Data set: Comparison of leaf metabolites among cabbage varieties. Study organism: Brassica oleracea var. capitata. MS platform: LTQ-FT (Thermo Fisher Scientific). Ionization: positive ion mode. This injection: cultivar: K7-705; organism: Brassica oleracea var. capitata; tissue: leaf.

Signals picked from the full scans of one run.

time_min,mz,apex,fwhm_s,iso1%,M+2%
46.60,729.446,9.9e3,27,-,-
46.60,686.499,8.6e3,55,-,-
46.60,833.499,8.0e3,21,-,-
46.63,711.483,1.7e4,41,-,-
46.63,379.029,1.2e4,82,-,-
46.63,713.481,8.4e3,62,-,-
46.63,540.928,8.2e3,72,-,-
46.63,540.624,7.6e3,20,-,-
46.63,703.455,7.5e3,23,-,-
46.63,810.843,7.2e3,20,-,-
46.67,727.490,1.2e4,57,-,-
46.67,1121.640,1.1e4,59,-,-
46.67,391.284,8.8e3,55,-,-
46.67,1023.786,6.8e3,27,-,-
46.70,308.000,2.5e4,6,-,-
46.70,345.282,1.9e4,51,-,-
46.70,253.086,1.6e4,21,-,-
46.70,1320.776,1.2e4,27,-,-
46.70,1136.831,1.2e4,20,75,-
46.73,633.376,1.3e4,12,-,-
46.73,711.512,1.1e4,23,-,-
46.73,673.481,1.1e4,31,-,-
46.73,701.438,8.0e3,12,-,-
46.73,834.479,7.4e3,23,-,-
46.76,382.029,3.3e4,61,-,-
46.76,469.354,2.8e4,94,-,-
46.76,1101.768,1.4e4,37,-,-
46.76,731.462,1.3e4,29,-,-
46.76,708.484,1.1e4,76,-,-
46.80,695.465,3.0e4,449,-,-
46.80,198.185,1.1e4,14,-,-
46.80,727.454,1.0e4,17,-,-
46.83,381.035,4.3e4,37,-,-
46.83,1123.716,3.9e4,33,-,-
46.83,1296.777,9.5e3,16,-,-
46.86,249.206,1.5e4,27,-,-
46.86,1101.624,1.4e4,43,-,-
46.86,1021.769,1.4e4,51,-,-
46.86,1119.795,8.0e3,22,-,-
46.89,707.434,2.5e4,175,-,-
46.89,707.449,9.7e3,35,-,-
46.93,685.466,1.2e4,63,-,-
46.93,683.465,8.2e3,10,-,-
46.96,309.997,2.4e4,18,-,-
46.99,747.518,1.1e4,72,-,-
46.99,712.467,9.2e3,116,-,-
46.99,717.526,7.9e3,16,-,-
47.02,595.472,2.9e4,110,-,-
47.02,1114.846,1.3e4,53,-,-
47.02,630.191,1.2e4,16,-,-
47.02,711.527,1.1e4,27,-,-
47.05,1082.499,1.2e4,10,-,-
47.05,612.208,1.2e4,58,-,-
47.05,1147.757,1.1e4,37,-,-
47.05,1393.954,1.1e4,61,-,-
47.09,1065.642,8.3e3,20,-,-
47.09,728.508,7.1e3,10,-,-
47.12,576.507,1.4e4,57,-,-
47.12,1084.519,8.6e3,14,-,-
47.12,941.640,7.8e3,27,-,-
47.12,725.439,7.4e3,41,-,-
47.15,266.232,2.4e4,41,-,-
47.15,1060.512,1.2e4,118,-,-
47.15,1014.792,1.1e4,10,-,-
47.15,713.529,9.6e3,14,-,-
47.19,309.997,2.4e4,14,-,-
47.19,756.555,2.0e4,84,-,-
47.19,249.206,1.3e4,23,-,-
47.19,1084.492,1.2e4,14,-,-
47.19,235.186,1.1e4,18,-,-
47.19,1321.781,1.1e4,16,-,-
47.19,1125.726,1.0e4,29,-,-
47.19,999.783,1.0e4,39,-,-
47.22,602.522,8.9e3,27,-,-
47.22,1123.507,8.2e3,23,-,-
47.22,224.185,7.1e3,14,-,-
47.25,1062.507,1.4e4,49,-,-
47.25,1022.769,1.1e4,37,-,-
47.25,729.447,1.0e4,16,-,-
47.25,1138.848,1.0e4,41,-,-
47.25,1036.775,9.0e3,23,-,-
47.25,810.454,7.8e3,47,-,-
47.28,610.272,8.7e3,16,-,-
47.28,1165.154,7.2e3,20,-,-
47.32,664.417,9.5e3,18,-,-
47.32,353.724,9.5e3,24,-,-
47.32,833.471,8.6e3,53,-,-
47.32,710.470,8.4e3,25,-,-
47.32,699.464,8.1e3,16,-,-
47.35,1132.740,4.8e4,855,-,-
47.35,378.018,1.7e4,19,-,-
47.35,818.915,1.5e4,43,-,-
47.35,1146.754,1.4e4,39,-,-
47.35,376.051,1.2e4,69,-,-
47.35,757.558,1.1e4,55,-,-
47.35,726.474,7.7e3,39,-,-
47.38,730.527,1.6e4,14,-,-
47.38,249.206,1.5e4,14,-,-
47.38,1125.609,1.2e4,43,-,-
47.38,235.173,1.2e4,12,-,-
47.38,702.474,9.2e3,31,-,-
47.38,711.512,9.2e3,16,-,-
47.41,1320.775,1.1e4,20,-,-
47.41,540.622,1.0e4,20,-,-
47.41,803.563,8.0e3,19,-,-
47.45,730.539,3.6e4,53,-,-
47.45,597.487,3.6e4,328,-,-
47.45,1101.633,2.0e4,88,-,-
47.45,1142.660,1.2e4,39,-,-
47.45,804.576,1.1e4,37,-,-
47.45,1124.537,9.3e3,133,-,-
47.45,647.393,9.1e3,39,-,-
47.45,707.407,7.8e3,33,-,-
47.48,309.997,2.2e4,16,-,-
47.48,689.503,1.7e4,29,-,-
47.48,784.586,1.4e4,51,-,-
47.48,1119.768,1.2e4,85,-,-
47.48,1115.849,1.1e4,10,-,-
47.48,724.464,1.0e4,45,-,-
47.48,725.513,9.8e3,43,-,-
47.48,711.483,9.4e3,12,-,-
47.48,198.185,8.4e3,24,-,-
47.51,308.000,3.1e4,16,-,-
47.51,376.022,2.2e4,37,-,-
47.51,678.479,1.7e4,14,-,-
47.51,378.018,1.7e4,10,-,-
47.51,377.048,1.1e4,12,-,-
47.51,378.048,9.8e3,26,-,-
47.54,537.149,1.4e4,189,-,-
47.54,742.538,1.3e4,20,-,-
47.54,338.342,1.1e4,24,-,-
47.54,235.185,9.8e3,35,-,-
47.54,600.506,8.7e3,12,-,-
47.54,1082.499,8.6e3,14,-,-
47.58,696.468,1.3e4,63,-,-
47.58,709.454,1.3e4,55,-,-
47.58,714.504,1.1e4,32,-,-
47.58,1139.577,1.0e4,104,-,-
47.64,702.536,7.1e3,30,-,-
47.68,708.439,1.4e4,24,-,-
47.68,249.206,1.3e4,51,-,-
47.68,1140.584,1.1e4,51,-,-
47.68,686.455,1.1e4,53,-,-
47.68,1120.653,1.1e4,35,-,-
47.68,1000.782,1.0e4,32,-,-
47.68,519.139,9.6e3,22,-,-
47.68,1084.518,8.9e3,28,-,-
47.68,540.930,7.7e3,18,-,-
47.71,626.278,8.0e3,32,-,-
47.71,710.449,7.9e3,22,-,-
47.74,327.271,3.1e4,41,-,-
47.74,1102.637,1.3e4,100,-,-
47.74,539.618,1.3e4,16,-,-
47.74,608.267,1.0e4,35,-,-
47.78,309.997,2.8e4,18,-,-
47.78,376.021,2.2e4,16,-,-
47.78,266.232,2.2e4,10,-,-
47.78,1316.743,2.0e4,98,-,-
47.78,634.453,1.6e4,20,-,-
47.78,1118.795,1.3e4,22,70,-
47.78,609.238,1.0e4,57,-,-
47.78,630.192,8.9e3,32,-,-
47.81,554.176,5.3e4,291,40,-
47.84,698.448,2.1e4,22,-,-
47.84,724.476,1.0e4,18,-,-
47.84,710.470,9.3e3,28,-,-
47.84,711.513,8.0e3,36,-,-
47.84,698.483,6.9e3,10,-,-
47.87,1220.781,1.4e4,51,-,-
47.87,717.529,1.4e4,73,-,-
47.87,827.564,1.3e4,26,-,-
47.91,381.035,4.4e4,10,-,-
47.91,716.535,3.0e4,51,-,-
47.91,309.997,2.3e4,10,-,-
47.91,825.547,2.0e4,10,-,-
47.91,590.426,1.6e4,18,-,-
47.91,685.466,1.5e4,16,-,-
47.91,1140.700,7.6e3,26,-,-
47.94,308.000,3.5e4,30,-,-
47.94,716.584,3.2e4,44,-,-
47.94,1021.766,1.2e4,45,-,-
47.94,810.940,8.0e3,26,-,-
47.97,353.268,2.4e4,6,-,-
47.97,266.232,2.2e4,14,-,-
47.97,610.212,7.2e3,34,-,-
48.00,689.503,1.5e4,16,-,-
48.00,1125.725,1.3e4,14,-,-
48.04,724.508,1.2e4,77,-,-
48.04,731.461,1.0e4,32,-,-
48.04,540.595,7.0e3,24,-,-
48.07,309.997,2.5e4,8,-,-
48.07,1495.741,1.6e4,106,-,-
48.07,716.597,1.5e4,40,-,-
48.07,1116.859,1.3e4,16,-,-
48.07,253.086,8.9e3,12,-,-
48.14,1103.703,4.4e4,1202,-,-
48.14,716.553,1.9e4,41,-,-
48.14,709.497,1.6e4,20,-,-
48.14,685.496,1.3e4,66,-,-
48.17,266.232,1.7e4,10,-,-
48.17,811.401,1.6e4,133,-,-
48.17,546.400,1.5e4,12,-,-
48.17,1102.615,1.1e4,18,-,-
48.17,1425.038,9.6e3,30,-,-
48.20,327.271,2.4e4,34,-,-
48.20,1082.497,1.3e4,28,-,-
48.20,716.509,1.1e4,37,-,-
48.20,540.622,7.7e3,28,-,-
48.23,309.997,2.7e4,10,-,-
48.23,1139.584,1.3e4,42,-,-
48.23,1084.492,1.1e4,40,-,-
48.23,519.138,1.0e4,12,-,-
48.23,713.488,8.7e3,55,-,-
48.23,686.500,7.4e3,29,-,-
48.27,641.270,1.4e4,20,-,-
48.27,725.511,7.0e3,16,-,-
48.30,725.473,1.1e4,51,-,-
48.30,696.468,1.1e4,43,-,-
48.34,308.000,3.7e4,20,-,-
48.34,378.018,1.6e4,26,-,-
48.34,311.994,1.3e4,28,-,-
48.34,784.584,9.2e3,43,-,-
48.34,1138.845,9.1e3,22,-,-
48.37,1101.767,1.1e4,86,-,-
48.37,601.518,1.0e4,12,-,-
48.37,851.545,1.0e4,14,-,-
48.37,687.466,8.7e3,90,-,-
48.40,469.354,2.8e4,119,-,-
48.40,742.538,1.1e4,16,-,-
48.40,711.483,1.1e4,26,-,-
48.40,726.473,8.4e3,56,-,-
48.40,718.539,7.5e3,59,-,-
48.43,539.622,1.4e4,12,-,-
48.43,269.811,1.1e4,18,-,-
48.43,717.538,9.5e3,22,-,-
48.43,685.466,9.3e3,12,-,-
48.46,359.756,1.1e4,24,-,-
48.50,308.000,3.7e4,10,-,-
48.50,249.206,1.6e4,23,-,-
48.50,728.485,7.5e3,26,-,-
48.50,1123.507,7.2e3,12,-,-
48.53,327.271,3.3e4,21,-,-
48.53,555.179,1.3e4,10,-,-
48.53,709.496,1.0e4,17,-,-
48.53,699.451,9.7e3,17,-,-
48.53,712.466,7.2e3,21,-,-
48.56,495.114,2.9e4,47,-,-
48.56,309.997,2.8e4,18,-,-
48.56,235.185,1.1e4,31,-,-
48.56,709.510,7.5e3,12,-,-
48.59,540.592,7.4e3,21,-,-
48.63,596.475,1.5e4,45,-,-
48.63,539.609,1.2e4,10,-,-
48.63,683.465,1.1e4,41,-,-
48.63,702.479,8.1e3,115,-,-
48.66,698.448,1.8e4,21,-,-
48.66,818.914,1.5e4,19,-,-
48.66,612.207,1.4e4,16,-,-
48.66,756.555,1.0e4,31,-,-
48.69,628.195,5.4e4,394,-,-
48.69,382.029,3.5e4,37,-,-
48.69,575.503,2.8e4,48,-,-
48.69,309.997,2.4e4,19,-,-
48.69,556.173,1.8e4,59,-,-
48.69,1084.492,1.1e4,19,-,-
48.69,685.507,7.2e3,38,-,-
48.72,1132.661,8.1e3,19,-,-
48.75,742.538,1.3e4,8,-,-
48.79,1139.570,1.3e4,23,-,-
48.79,359.744,1.2e4,13,-,-
48.79,1014.793,8.9e3,13,-,-
48.82,327.271,2.6e4,9,-,-
48.82,1036.777,1.1e4,37,-,-
48.85,235.174,1.4e4,42,-,-
48.85,269.812,1.1e4,11,-,-
48.85,804.576,1.0e4,51,-,-
48.85,1117.862,7.3e3,39,-,-
48.88,308.000,3.4e4,23,-,-
48.88,1124.721,3.1e4,131,-,-
48.88,376.022,2.0e4,15,-,-
48.88,377.047,9.7e3,21,-,-
48.88,640.287,9.2e3,19,-,-
48.88,1139.729,8.4e3,15,-,-
48.88,708.484,7.7e3,19,-,-
48.91,380.038,2.9e4,15,-,-
48.91,470.357,1.3e4,9,-,-
48.91,700.500,8.0e3,23,-,-
48.91,1123.793,7.0e3,50,-,-
48.94,345.282,1.2e4,24,-,-
48.94,379.046,1.0e4,32,-,-
48.94,810.455,8.6e3,73,-,-
48.98,1495.737,1.5e4,15,-,-
48.98,707.448,1.1e4,26,-,-
48.98,1139.850,1.1e4,36,-,-
48.98,713.499,1.0e4,11,-,-
48.98,726.524,9.4e3,32,-,-
48.98,1153.659,8.9e3,24,-,-
48.98,610.305,6.8e3,31,-,-
49.04,1084.691,3.4e4,73,-,-
49.04,1125.762,9.3e3,26,-,-
49.04,382.038,7.4e3,24,-,-
49.07,327.271,3.1e4,39,-,-
49.07,1219.779,2.1e4,76,-,-
49.07,714.506,1.6e4,68,-,-
49.10,802.560,2.3e4,197,57,-
49.10,727.364,1.4e4,26,-,-
49.10,1125.725,1.4e4,32,-,-
49.10,612.208,9.9e3,19,-,-
49.10,609.238,8.7e3,60,-,-
49.10,338.341,7.7e3,28,-,-
49.13,539.617,1.3e4,19,-,-
49.13,359.752,1.2e4,49,-,-
49.13,1140.580,1.2e4,19,-,-
49.13,1146.754,1.2e4,52,-,-
49.13,1037.782,8.9e3,32,-,-
49.16,1123.717,4.5e4,34,-,-
49.16,1114.846,2.0e4,143,-,-
49.16,1117.867,1.1e4,19,-,-
49.16,430.371,1.0e4,30,-,-
49.20,381.035,4.5e4,30,-,-
49.20,629.193,2.0e4,30,-,-
49.20,1082.497,1.0e4,23,-,-
49.20,724.509,9.1e3,28,-,-
49.20,726.381,9.1e3,21,-,-
49.23,609.269,1.3e4,13,-,-
49.23,1085.693,1.0e4,51,-,-
49.26,810.437,1.1e4,24,67,-
49.26,731.462,9.9e3,34,-,-
49.29,828.576,1.6e4,136,-,-
49.29,1139.729,1.1e4,26,-,-
49.29,610.296,8.9e3,49,-,-
49.29,685.424,7.1e3,19,-,-
49.29,688.520,7.0e3,21,-,-
49.32,1138.846,1.2e4,70,-,-
49.32,1321.781,9.9e3,13,-,-
49.35,382.029,3.4e4,40,-,-
49.35,235.186,9.5e3,15,-,-
49.35,1296.776,8.5e3,13,-,-
49.38,1065.638,1.7e4,45,-,-
49.38,1121.642,1.5e4,78,80,-
49.38,378.048,1.1e4,28,-,-
49.41,425.214,3.5e4,9,-,-
49.41,403.239,1.1e4,9,-,-
49.41,1118.793,9.5e3,30,-,-
49.45,420.259,2.8e4,7,-,-
49.45,1356.782,2.4e4,30,-,-
49.45,345.282,1.2e4,26,-,-
49.45,223.596,1.0e4,13,-,-
49.45,824.497,8.9e3,17,-,-
49.47,826.560,2.2e4,158,-,-
49.47,765.520,1.8e4,17,-,-
49.47,765.495,1.8e4,34,-,-
49.47,749.511,1.6e4,24,-,-
49.47,1136.831,1.6e4,85,-,-
49.47,685.466,1.2e4,13,-,-
49.47,1220.781,1.1e4,11,-,-
49.47,1185.172,1.1e4,28,-,-
49.47,769.452,8.0e3,19,-,-
49.51,599.409,2.1e4,30,-,-
49.51,785.460,1.8e4,26,-,-
49.51,378.018,1.8e4,19,-,-
49.54,1355.779,3.5e4,26,-,-
49.54,308.000,3.4e4,34,-,-
49.54,266.232,1.8e4,45,-,-
49.54,1183.666,1.7e4,34,182,-
49.54,585.472,1.5e4,23,-,-
49.54,630.191,1.0e4,30,-,-
49.54,1123.791,8.3e3,37,-,-
49.54,1119.798,7.9e3,15,-,-
49.57,1122.536,1.9e4,28,-,-
49.57,1357.786,1.4e4,24,-,-
49.57,644.494,1.3e4,9,-,-
49.57,1083.503,9.5e3,28,-,-
49.57,376.051,8.7e3,70,-,-
49.60,764.493,3.3e4,34,-,-
49.60,764.515,3.1e4,24,-,-
49.60,585.430,2.6e4,21,33,-
49.60,810.900,2.1e4,84,-,-
49.60,1062.508,1.7e4,21,-,-
49.60,747.490,1.5e4,11,-,-
49.60,765.553,1.2e4,32,-,-
49.60,1102.636,1.1e4,51,-,-
49.63,748.508,4.9e4,30,-,-
49.63,382.029,3.5e4,35,-,-
49.63,864.584,2.4e4,23,-,-
49.63,626.478,2.3e4,30,63,-
49.63,311.994,1.4e4,39,-,-
49.63,747.468,1.3e4,36,-,-
49.63,612.208,9.8e3,24,-,-
49.63,729.495,9.3e3,11,-,-
49.63,1101.565,8.2e3,11,-,-
49.66,1124.527,1.5e4,21,-,-
49.66,1041.780,1.4e4,26,-,-
49.70,1083.688,4.3e4,269,-,-
49.70,711.464,8.1e3,17,-,-
49.73,309.997,3.0e4,31,-,-
49.73,699.496,1.6e4,24,-,-
49.76,824.544,3.2e4,84,-,-
49.76,866.254,3.1e4,9,-,-
49.76,606.306,2.9e4,9,-,-
